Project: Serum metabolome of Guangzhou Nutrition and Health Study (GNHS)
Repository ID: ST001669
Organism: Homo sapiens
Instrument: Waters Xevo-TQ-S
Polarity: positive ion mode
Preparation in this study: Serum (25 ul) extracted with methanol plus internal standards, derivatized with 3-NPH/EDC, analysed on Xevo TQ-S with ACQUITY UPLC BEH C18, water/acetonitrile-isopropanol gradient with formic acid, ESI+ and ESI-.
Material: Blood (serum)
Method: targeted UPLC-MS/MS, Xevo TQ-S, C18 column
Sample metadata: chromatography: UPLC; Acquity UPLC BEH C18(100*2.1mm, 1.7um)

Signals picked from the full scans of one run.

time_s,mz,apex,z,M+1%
133,339.200,8.3e3,-,-
133,376.100,1.5e5,-,-
135,520.100,1.1e3,-,-
138,131.900,2.1e4,-,-
139,339.200,5.4e3,-,-
144,339.200,2.6e3,-,-
147,267.100,1.5e4,-,-
151,267.100,1.9e4,-,-
152,131.900,1.3e4,-,-
160,325.100,8.4e3,-,-
162,325.100,7.4e3,-,-
162,376.100,1.5e2,-,-
163,342.200,2.8e6,-,-
163,339.200,4.9e7,-,-
165,131.900,2.2e5,-,-
165,325.100,1.3e4,-,-
168,273.100,8.3e3,-,-
